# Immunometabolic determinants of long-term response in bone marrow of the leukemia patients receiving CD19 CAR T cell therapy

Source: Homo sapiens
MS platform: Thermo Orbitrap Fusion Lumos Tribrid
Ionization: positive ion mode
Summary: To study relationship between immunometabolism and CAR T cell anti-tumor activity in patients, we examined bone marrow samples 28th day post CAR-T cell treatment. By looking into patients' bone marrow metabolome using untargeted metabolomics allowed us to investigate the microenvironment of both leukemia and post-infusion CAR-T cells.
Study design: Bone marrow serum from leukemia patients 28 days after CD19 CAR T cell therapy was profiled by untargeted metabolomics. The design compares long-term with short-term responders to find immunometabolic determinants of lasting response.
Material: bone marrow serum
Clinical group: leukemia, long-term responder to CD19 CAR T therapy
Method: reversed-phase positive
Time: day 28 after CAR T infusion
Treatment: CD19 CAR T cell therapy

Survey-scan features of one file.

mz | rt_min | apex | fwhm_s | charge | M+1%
163.075 | 9.99 | 7.9e5 | 6 | - | -
734.020 | 10.00 | 3.2e6 | 8 | 2 | 57
512.871 | 10.00 | 1.4e6 | 7 | - | -
1024.735 | 10.00 | 1.0e6 | 8 | - | -
402.264 | 10.00 | 8.5e5 | 3 | - | -
357.300 | 10.01 | 1.6e6 | 3 | - | -
276.125 | 10.01 | 1.3e6 | 5 | - | -
174.128 | 10.01 | 1.1e6 | 3 | - | -
339.289 | 10.01 | 8.5e5 | 2 | - | -
828.580 | 10.01 | 8.3e5 | 6 | 2 | 122
265.253 | 10.01 | 6.8e5 | 2 | - | -
711.505 | 10.02 | 5.2e6 | 7 | 2 | 72
140.991 | 10.02 | 1.2e6 | 37 | - | -
616.947 | 10.03 | 5.4e6 | 6 | - | -
644.495 | 10.03 | 2.0e6 | 6 | 1 | 36
124.087 | 10.03 | 1.7e6 | 22 | - | -
621.770 | 10.03 | 1.1e6 | 8 | 3 | 73
596.910 | 10.03 | 1.1e6 | 7 | 2 | 72
607.095 | 10.03 | 1.1e6 | 6 | - | -
379.243 | 10.03 | 8.7e5 | 34 | - | -
713.982 | 10.03 | 7.3e5 | 6 | 2 | 88
1025.738 | 10.03 | 6.9e5 | 8 | - | -
499.372 | 10.03 | 4.5e6 | 7 | 2 | 58
115.964 | 10.04 | 5.2e6 | 17 | - | -
689.492 | 10.04 | 4.8e6 | 9 | 1 | 42
594.934 | 10.04 | 4.0e6 | 8 | 2 | 41
313.133 | 10.04 | 3.4e6 | 3 | 2 | 49
312.634 | 10.04 | 3.2e6 | 3 | - | -
395.206 | 10.04 | 3.1e6 | 2 | - | -
512.285 | 10.04 | 2.9e6 | 2 | - | -
178.287 | 10.04 | 1.9e6 | 3 | - | -
585.919 | 10.04 | 1.4e6 | 7 | 2 | 50
490.858 | 10.04 | 1.4e6 | 9 | 2 | 61
489.210 | 10.04 | 1.3e6 | 3 | - | -
807.066 | 10.04 | 1.3e6 | 6 | - | -
543.722 | 10.04 | 1.1e6 | 10 | 3 | 121
625.259 | 10.04 | 1.1e6 | 5 | 1 | 51
618.923 | 10.04 | 9.2e5 | 7 | 2 | 53
590.322 | 10.04 | 9.0e5 | 3 | - | -
529.046 | 10.04 | 8.0e5 | 11 | - | -
607.430 | 10.05 | 7.8e5 | 9 | 3 | 77
399.251 | 10.06 | 4.3e6 | 3 | - | -
790.588 | 10.06 | 3.4e6 | 6 | 1 | 40
195.102 | 10.06 | 1.6e6 | 3 | - | -
454.293 | 10.06 | 1.3e6 | 3 | - | -
151.096 | 10.07 | 2.3e6 | 3 | - | -
396.332 | 10.07 | 2.0e6 | 3 | - | -
785.054 | 10.07 | 1.8e6 | 7 | - | -
980.708 | 10.07 | 1.6e6 | 8 | 1 | 58
247.227 | 10.07 | 1.5e6 | 4 | - | -
195.123 | 10.07 | 1.4e6 | 6 | - | -
194.603 | 10.07 | 1.4e6 | 3 | - | -
592.754 | 10.07 | 1.0e6 | 4 | 3 | 53
564.407 | 10.07 | 1.0e6 | 4 | - | -
379.305 | 10.07 | 9.3e5 | 2 | - | -
669.957 | 10.07 | 7.8e5 | 9 | - | -
680.979 | 10.07 | 7.0e5 | 8 | 2 | 89
689.994 | 10.08 | 3.9e6 | 7 | 1 | 16
178.290 | 10.08 | 2.2e6 | 3 | - | -
355.284 | 10.08 | 1.9e6 | 3 | - | -
165.991 | 10.08 | 1.4e6 | 99 | - | -
400.764 | 10.08 | 8.6e5 | 3 | - | -
529.381 | 10.08 | 8.1e5 | 6 | - | -
468.845 | 10.09 | 1.2e6 | 6 | 2 | 33
575.256 | 10.09 | 7.0e5 | 5 | - | -
667.479 | 10.10 | 5.2e6 | 7 | 2 | 62
144.982 | 10.10 | 3.4e6 | 26 | - | -
380.168 | 10.10 | 1.9e6 | 3 | - | -
504.309 | 10.10 | 1.3e6 | 4 | - | -
362.157 | 10.10 | 1.2e6 | 4 | - | -
350.157 | 10.10 | 1.0e6 | 3 | - | -
253.105 | 10.10 | 7.8e5 | 5 | - | -
762.539 | 10.11 | 2.9e6 | 9 | 2 | 73
178.287 | 10.11 | 2.7e6 | 3 | - | -
269.248 | 10.11 | 9.3e5 | 3 | - | -
577.744 | 10.11 | 8.6e5 | 7 | 3 | 106
223.989 | 10.11 | 7.4e5 | 103 | - | -
431.748 | 10.11 | 6.9e5 | 17 | 2 | 52
368.425 | 10.12 | 4.4e6 | 3 | 1 | 27
477.358 | 10.12 | 2.8e6 | 7 | 2 | 54
746.562 | 10.12 | 2.4e6 | 6 | 1 | 50
936.682 | 10.12 | 1.8e6 | 6 | 1 | 45
646.469 | 10.12 | 1.6e6 | 6 | - | -
563.905 | 10.12 | 1.3e6 | 6 | - | -
101.012 | 10.12 | 1.1e6 | 11 | - | -
289.632 | 10.12 | 9.2e5 | 3 | - | -
600.468 | 10.12 | 8.8e5 | 6 | - | -
574.896 | 10.12 | 7.2e5 | 8 | - | -
101.010 | 10.12 | 6.9e5 | 24 | - | -
741.529 | 10.13 | 1.2e6 | 6 | - | -
670.464 | 10.13 | 6.8e5 | 12 | - | -
528.308 | 10.14 | 2.1e6 | 3 | - | -
279.159 | 10.14 | 1.4e6 | 4 | - | -
572.300 | 10.14 | 7.8e5 | 2 | - | -
300.634 | 10.15 | 5.2e6 | 4 | - | -
301.133 | 10.15 | 5.1e6 | 4 | 2 | 51
601.258 | 10.15 | 1.9e6 | 5 | 1 | 45
566.321 | 10.15 | 1.8e6 | 4 | 1 | 36
149.023 | 10.15 | 1.8e6 | 3 | - | -
541.892 | 10.15 | 1.1e6 | 7 | 2 | 76
